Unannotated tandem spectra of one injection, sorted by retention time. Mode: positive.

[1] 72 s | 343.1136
strong (>30%): 170.103 209.021 219.049 229.033 231.093 307.138 312.952 325.109 327.187 341.168

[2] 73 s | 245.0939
strong (>30%): 198.128 203.102 217.030 219.045 229.073 229.217 230.120

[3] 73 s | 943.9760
strong (>30%): 730.476 737.075 761.426 813.712

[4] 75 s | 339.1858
strong (>30%): 188.071 205.095
medium (5-30%): 146.059 189.080 193.071 206.106 208.136 280.955 290.107 337.169

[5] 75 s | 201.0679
strong (>30%): 201.072
medium (5-30%): 160.975 166.944 184.962 185.983 194.986

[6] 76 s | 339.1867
strong (>30%): 188.068 205.100 206.099
medium (5-30%): 181.059 215.104 252.951 257.001 281.168 336.929 339.191

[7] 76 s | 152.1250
strong (>30%): 117.090 135.102
medium (5-30%): 93.070 95.086 99.080 105.025 133.874 134.983 143.012 152.124

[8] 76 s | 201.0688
strong (>30%): 201.069
medium (5-30%): 141.091 141.954 156.971 171.968 176.976 178.982 182.984 184.970

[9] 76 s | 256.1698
strong (>30%): 239.148
medium (5-30%): 125.125 134.091 151.094 154.054 157.081 209.065 239.084 239.181 240.148

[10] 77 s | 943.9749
strong (>30%): 943.988
medium (5-30%): 401.166 503.065 515.409 610.771 727.976 806.738 861.950 886.624
weak (<5%): 515.766

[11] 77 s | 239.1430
strong (>30%): 89.059 133.085 220.065
medium (5-30%): 133.119 151.097 157.082 161.048 193.105 211.048 222.144

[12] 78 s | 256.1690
strong (>30%): 239.147
medium (5-30%): 89.059 133.086 177.109 236.951 240.150
weak (<5%): 92.906 133.106 213.919 241.143

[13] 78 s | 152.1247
strong (>30%): 135.100
medium (5-30%): 78.996 117.090 125.004 133.018 133.082 136.110

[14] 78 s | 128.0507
strong (>30%): 99.002 105.038 114.044 115.007

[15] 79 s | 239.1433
strong (>30%): 133.085 239.147
medium (5-30%): 89.059 105.037 107.074 177.116 214.940
weak (<5%): 151.092 195.121 223.084

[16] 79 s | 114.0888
strong (>30%): 114.091
medium (5-30%): 114.069
weak (<5%): 114.354

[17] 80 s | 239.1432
strong (>30%): 89.059 133.085
medium (5-30%): 107.067 134.091 151.094 177.109 221.139
weak (<5%): 87.043 210.072 220.056

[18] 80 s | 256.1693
strong (>30%): 239.148
medium (5-30%): 133.084 240.152
weak (<5%): 177.110

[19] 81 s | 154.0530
strong (>30%): 154.057
medium (5-30%): 77.065 96.078 97.011 116.048 116.981 132.044 141.041

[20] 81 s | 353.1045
strong (>30%): 307.105
medium (5-30%): 193.037 209.074 219.052 237.065 263.077 308.107 351.165
weak (<5%): 145.013 240.118

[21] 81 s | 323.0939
strong (>30%): 277.095
medium (5-30%): 189.039 208.034 233.068 251.077 278.097 295.107 306.872 307.886
weak (<5%): 175.052

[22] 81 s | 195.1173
strong (>30%): 139.039 158.967 176.978 177.114 195.119
medium (5-30%): 89.059 137.039 175.974 177.187 179.091

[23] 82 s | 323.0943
strong (>30%): 277.095
medium (5-30%): 207.051 233.066 234.072 251.083 252.082 278.102 295.105
weak (<5%): 238.917 278.191

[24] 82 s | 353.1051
strong (>30%): 307.106
medium (5-30%): 173.052 191.057 219.059 237.061 238.062 259.996 263.084 263.136 308.109

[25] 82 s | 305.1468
strong (>30%): 157.077 164.069 180.068 232.045 233.078 242.958 277.063 278.028 289.049 296.912

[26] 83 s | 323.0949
strong (>30%): 277.095
medium (5-30%): 181.035 189.037 207.052 233.070 251.080 278.105 295.109
weak (<5%): 137.016 208.057

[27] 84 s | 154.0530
strong (>30%): 87.032 98.979 114.040 119.033 124.974 124.999 132.040 135.943 136.074
medium (5-30%): 128.028

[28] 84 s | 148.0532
strong (>30%): 139.052
medium (5-30%): 84.960 87.044 99.006 113.010 130.014 140.049

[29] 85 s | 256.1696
strong (>30%): 239.148
medium (5-30%): 133.085 177.112 240.151
weak (<5%): 89.060

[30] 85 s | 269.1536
strong (>30%): 101.060 139.109 145.087 157.084 163.095 234.953 239.149
medium (5-30%): 117.091 164.106 229.078

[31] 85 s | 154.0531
strong (>30%): 132.044 154.056
medium (5-30%): 88.971 106.998 136.096

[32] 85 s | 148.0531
strong (>30%): 84.962 87.029 105.036 115.011 126.043 129.053 132.037 134.011 139.052 148.054

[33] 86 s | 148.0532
strong (>30%): 139.051 148.053
medium (5-30%): 96.037 106.945 112.961 120.024 123.967 131.078 138.990

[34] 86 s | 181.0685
strong (>30%): 181.071
medium (5-30%): 124.048 136.996 142.062
weak (<5%): 98.988 115.963 122.059 124.092 162.995 173.045

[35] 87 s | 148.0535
strong (>30%): 139.053 148.054
medium (5-30%): 87.028 100.989 117.034 126.042 130.006 133.019 140.051 145.020

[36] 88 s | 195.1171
strong (>30%): 89.060 176.979 195.119
medium (5-30%): 126.052 133.087 137.041 172.955 177.976 178.974 179.084

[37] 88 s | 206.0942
strong (>30%): 139.052 148.057
medium (5-30%): 146.057 170.957 187.146 188.069 188.100 188.973 189.074 193.035

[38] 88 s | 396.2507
strong (>30%): 158.119 209.063 239.147 263.080 319.005
medium (5-30%): 206.088 281.083 306.146 376.150 396.256

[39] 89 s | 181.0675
strong (>30%): 181.071
medium (5-30%): 83.954 124.050 139.047 141.954 148.054 159.969 161.040 162.130 177.977

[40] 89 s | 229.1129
strong (>30%): 118.083 183.111 229.116
medium (5-30%): 86.094 87.101 95.083 116.072 116.097 123.078 162.072

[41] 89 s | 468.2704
strong (>30%): 229.156 230.140 231.167
medium (5-30%): 239.142 311.193 333.101 334.143 362.879 403.115 468.266

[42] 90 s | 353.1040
strong (>30%): 263.079 307.105
medium (5-30%): 191.061 209.065 219.058 237.073 255.051 263.162 272.889 308.106

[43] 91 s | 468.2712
strong (>30%): 116.068 229.158 230.140 231.173 239.148
medium (5-30%): 157.087 211.063 404.284 405.233 424.950

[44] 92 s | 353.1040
strong (>30%): 307.104
medium (5-30%): 145.030 207.054 219.050 219.112 235.045 237.063 263.081 308.114
weak (<5%): 289.090

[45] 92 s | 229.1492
strong (>30%): 95.086 229.150
medium (5-30%): 116.080 180.038 183.102 183.128 184.970 211.935 211.980 213.107

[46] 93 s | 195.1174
strong (>30%): 89.057 133.083 142.050 151.094 165.102 168.989 176.980 195.119
medium (5-30%): 113.955 140.955

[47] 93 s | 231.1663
strong (>30%): 95.057 95.083 101.060 140.106 147.035 185.162 211.924 229.036
medium (5-30%): 161.983

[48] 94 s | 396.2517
strong (>30%): 158.117 159.116 239.147 396.255
medium (5-30%): 205.873 290.931 306.883 330.848 367.382 394.141

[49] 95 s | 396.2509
strong (>30%): 158.117
medium (5-30%): 124.085 239.145 263.038 263.101 296.844 307.110 346.245 367.849 379.858

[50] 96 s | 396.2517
strong (>30%): 123.080 158.116 239.147 396.256
medium (5-30%): 263.131 307.101 318.868 347.023 368.872 376.120

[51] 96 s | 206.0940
strong (>30%): 139.049 148.056
medium (5-30%): 140.121 178.988
weak (<5%): 86.893

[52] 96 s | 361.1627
strong (>30%): 181.073 256.152 263.106 290.985 306.174 353.942
medium (5-30%): 181.058 264.110 296.885 331.205

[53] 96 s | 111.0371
strong (>30%): 99.532
medium (5-30%): 88.023 97.026 99.013

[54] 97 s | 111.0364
strong (>30%): 79.020 87.008 88.024 98.977 99.019
medium (5-30%): 97.027

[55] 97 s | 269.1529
strong (>30%): 89.060 133.085 145.085 148.072 227.039 230.939 235.948 238.024 239.149 249.940

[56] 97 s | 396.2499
strong (>30%): 158.114 239.149
medium (5-30%): 151.094 157.107 181.069 201.051 240.147 308.062 330.172 367.081

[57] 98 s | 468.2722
strong (>30%): 230.137 231.169 239.148
medium (5-30%): 116.071 142.058 229.153 264.106 322.052 344.363 419.486

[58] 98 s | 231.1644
strong (>30%): 231.167
medium (5-30%): 95.094 112.110 140.112 141.091 183.914 190.971 202.068 213.926
weak (<5%): 189.048

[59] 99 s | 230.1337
strong (>30%): 140.105 230.137
medium (5-30%): 95.082 116.066 131.906 132.102 148.012 148.055 190.016 195.990

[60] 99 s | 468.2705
strong (>30%): 230.138
medium (5-30%): 227.046 229.151 231.141 231.169 239.150 296.887 413.861
weak (<5%): 321.877 330.383

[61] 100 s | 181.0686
strong (>30%): 181.071
medium (5-30%): 139.053 139.959 141.029 141.956 148.053 159.964 159.992 171.031 177.980

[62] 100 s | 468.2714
strong (>30%): 229.152 230.136
medium (5-30%): 95.086 96.092 231.138 231.170 238.076 240.146 371.326
weak (<5%): 444.007

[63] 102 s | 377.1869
strong (>30%): 139.051 258.125
medium (5-30%): 175.111 207.051 209.054 259.125 263.109 329.405 348.894 375.051

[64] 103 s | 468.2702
strong (>30%): 230.138 231.168
medium (5-30%): 95.086 123.078 229.153 231.140 239.147 240.149 468.274
weak (<5%): 185.163

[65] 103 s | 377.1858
strong (>30%): 139.049 258.124 263.101
medium (5-30%): 148.054 149.060 233.127 260.117 270.104 322.862 330.055

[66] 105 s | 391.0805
strong (>30%): 277.094
medium (5-30%): 154.056 189.040 190.053 207.051 233.068 273.122 278.101 295.104 389.252

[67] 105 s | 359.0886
strong (>30%): 263.105
medium (5-30%): 133.085 140.033 193.063 227.864 239.039 262.132 263.163 264.101 357.196

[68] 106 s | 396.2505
strong (>30%): 158.117 239.145
medium (5-30%): 95.086 96.088 123.080 149.023 201.084 240.150 251.081
weak (<5%): 237.067

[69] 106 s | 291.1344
strong (>30%): 140.047 154.054 174.093 179.000 182.103 205.061 221.995 246.085 249.040 249.084

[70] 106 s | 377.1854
strong (>30%): 139.050 258.121
medium (5-30%): 148.057 263.106 277.095
weak (<5%): 207.053 259.124

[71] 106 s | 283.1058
strong (>30%): 263.106
medium (5-30%): 133.081 139.048 173.996 175.058 177.114 193.066 239.147 264.110 279.041

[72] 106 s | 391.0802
strong (>30%): 154.056 273.129 277.095
medium (5-30%): 132.101 187.026 189.042 207.054 233.069 251.087 295.103

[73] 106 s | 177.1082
strong (>30%): 89.081 117.935 133.087 134.093 135.079 156.052 158.970 159.969

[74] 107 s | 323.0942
strong (>30%): 277.094
medium (5-30%): 189.043 207.053 233.068 251.079 278.099 295.104
weak (<5%): 163.027 252.083

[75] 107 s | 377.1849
strong (>30%): 139.051 258.121
medium (5-30%): 148.056 277.093

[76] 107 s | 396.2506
strong (>30%): 158.116 239.147
medium (5-30%): 275.132
weak (<5%): 123.077 237.115 240.150 277.092 307.105 308.102 376.700

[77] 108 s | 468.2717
strong (>30%): 230.137
medium (5-30%): 229.153 231.140 231.168 239.141 277.094 422.291
weak (<5%): 160.989 254.135 348.703

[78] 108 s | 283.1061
strong (>30%): 263.105
medium (5-30%): 175.053 193.067 239.148
weak (<5%): 149.036 246.149 247.020 269.101

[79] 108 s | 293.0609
strong (>30%): 176.071 205.012 249.036 249.159 291.140
medium (5-30%): 166.090 175.060 202.016 231.111 291.187

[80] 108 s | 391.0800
strong (>30%): 154.057 273.128 277.091
medium (5-30%): 189.043 190.085 207.057 233.067 251.083 258.120 278.096

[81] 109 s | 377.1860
strong (>30%): 139.051 258.121
medium (5-30%): 148.056 259.125
weak (<5%): 263.105 277.098

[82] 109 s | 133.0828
strong (>30%): 86.099 89.063 133.085
medium (5-30%): 114.979 124.975

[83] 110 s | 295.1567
strong (>30%): 249.162 293.068
medium (5-30%): 107.065 112.035 138.048 166.079 176.068 186.087 186.110 250.168

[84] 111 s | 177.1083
strong (>30%): 154.057
medium (5-30%): 119.033 140.960 152.997 155.021 158.962 159.972 174.984
weak (<5%): 130.994

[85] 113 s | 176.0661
strong (>30%): 154.055 176.069
medium (5-30%): 132.044
weak (<5%): 123.034 132.114 137.005 139.054 145.020 156.964 167.061

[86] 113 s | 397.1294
strong (>30%): 351.132
medium (5-30%): 189.042 207.051 219.049 263.080 307.103 352.134
weak (<5%): 158.116

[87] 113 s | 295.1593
strong (>30%): 166.083 249.162
medium (5-30%): 101.061 120.079 205.150 206.089 212.921 246.008 250.160 278.073

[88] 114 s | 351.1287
strong (>30%): 190.047 219.051 237.065 263.074 281.094 290.896 307.109 308.112 315.066 317.070

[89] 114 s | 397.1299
strong (>30%): 351.131
medium (5-30%): 219.051 263.078 307.103 352.134
weak (<5%): 175.027 189.043 237.061 308.114

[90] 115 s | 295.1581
strong (>30%): 249.158
medium (5-30%): 95.080 109.075 120.081 136.076 166.085 224.053 232.097 242.908 250.162

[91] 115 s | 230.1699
strong (>30%): 112.111 140.107
medium (5-30%): 93.069 95.083 96.091 123.080 139.086 141.092 158.117 212.165

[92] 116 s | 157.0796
strong (>30%): 157.082
medium (5-30%): 95.084 123.082
weak (<5%): 124.010 133.978 134.953 135.022 141.088

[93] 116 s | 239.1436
strong (>30%): 133.084 239.147
medium (5-30%): 87.042 89.055 97.072 113.963 177.109 195.128 223.113 237.158

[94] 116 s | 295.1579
strong (>30%): 249.159
medium (5-30%): 91.054 110.078 120.082 166.085 204.071 243.091 250.160 255.060 277.122

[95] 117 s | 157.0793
strong (>30%): 157.082
medium (5-30%): 95.086
weak (<5%): 95.121 96.084 104.031 123.080 133.976 139.072 141.094 142.982

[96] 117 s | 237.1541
strong (>30%): 97.070 131.066 133.083 151.022 182.038 187.965 191.061 203.921 209.076 219.048

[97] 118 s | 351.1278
strong (>30%): 174.983 187.118 191.058 197.128 219.054 263.080 280.911 314.872 324.065 349.181

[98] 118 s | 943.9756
strong (>30%): 943.986
medium (5-30%): 123.043 214.118 331.099 559.203 675.702 722.313 743.704 762.705 819.434

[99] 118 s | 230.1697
strong (>30%): 230.174
medium (5-30%): 95.088 112.113 140.107 141.090 158.117 212.164
weak (<5%): 96.090 123.079 140.140

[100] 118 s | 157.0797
strong (>30%): 157.082
medium (5-30%): 95.084 123.081
weak (<5%): 106.959 111.079 115.968 125.876 141.089

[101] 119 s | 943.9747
strong (>30%): 943.987
medium (5-30%): 226.123 480.986 511.423 657.964 750.181 784.287 834.363 865.394 869.036

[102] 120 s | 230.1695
strong (>30%): 95.085 112.111 140.106 158.117
medium (5-30%): 113.116 123.080 141.089 141.110 212.165
weak (<5%): 220.072

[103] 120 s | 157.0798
strong (>30%): 157.083
medium (5-30%): 95.086 123.080 133.977
weak (<5%): 81.069 120.984 135.037 138.995 140.111 143.016

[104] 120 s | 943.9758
strong (>30%): 355.717 489.931 547.112 611.931 750.296 763.167 794.342 798.826 886.120 921.998

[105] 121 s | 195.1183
strong (>30%): 89.059 158.967 176.981 195.120
medium (5-30%): 132.042 133.085 154.056 155.041 176.063 184.125

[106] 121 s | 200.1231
strong (>30%): 154.121
medium (5-30%): 95.085 112.111 155.124
weak (<5%): 182.117

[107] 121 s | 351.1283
strong (>30%): 192.057 205.087 215.121 219.057 263.078 273.054 313.947 315.057 316.864 349.155

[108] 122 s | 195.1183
strong (>30%): 176.975 177.111
medium (5-30%): 86.103 89.078 98.061 98.975 133.082 178.986 192.165

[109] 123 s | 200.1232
strong (>30%): 154.122 200.126
medium (5-30%): 95.085 112.112 155.125

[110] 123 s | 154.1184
strong (>30%): 154.121
medium (5-30%): 95.086 112.112 131.061
weak (<5%): 112.136 113.963 115.837 124.990 136.952 147.050

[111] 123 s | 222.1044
strong (>30%): 89.060 151.097 163.056 182.964 186.968 195.123 204.147
medium (5-30%): 133.083 202.126 203.019

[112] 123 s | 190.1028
strong (>30%): 144.101 169.050 190.104
medium (5-30%): 125.059 143.997 161.061 168.054 172.099 173.968 174.089

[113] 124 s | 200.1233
strong (>30%): 154.122 200.127
medium (5-30%): 95.085 112.111 155.125
weak (<5%): 182.117

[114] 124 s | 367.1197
strong (>30%): 321.121
medium (5-30%): 207.053 233.069 251.080 277.094 322.125 367.124
weak (<5%): 189.044

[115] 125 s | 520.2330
strong (>30%): 321.120
medium (5-30%): 189.041 233.068 251.078 277.096 322.124
weak (<5%): 207.054 323.123

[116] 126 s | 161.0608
strong (>30%): 161.063
medium (5-30%): 139.051
weak (<5%): 95.025 113.037 117.039 126.042 127.041 137.010 145.015 148.054

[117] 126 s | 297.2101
strong (>30%): 280.190 283.174
medium (5-30%): 89.059 133.084 177.110 234.183 281.192
weak (<5%): 154.079 161.061 221.132

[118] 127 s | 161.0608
strong (>30%): 161.063
medium (5-30%): 126.044 139.051 148.057
weak (<5%): 95.027 104.026 113.033 117.036 130.056 145.010

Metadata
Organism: Homo sapiens
Instrument: maXis
Preparation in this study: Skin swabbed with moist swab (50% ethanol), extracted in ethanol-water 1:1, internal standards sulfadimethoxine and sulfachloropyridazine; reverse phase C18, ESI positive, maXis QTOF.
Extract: ethanol-water 1:1
Clinical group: healthy
Method: C18 reverse phase, ESI positive, maXis
Material: facial skin swab
Study: Shiseido skin samples
MassIVE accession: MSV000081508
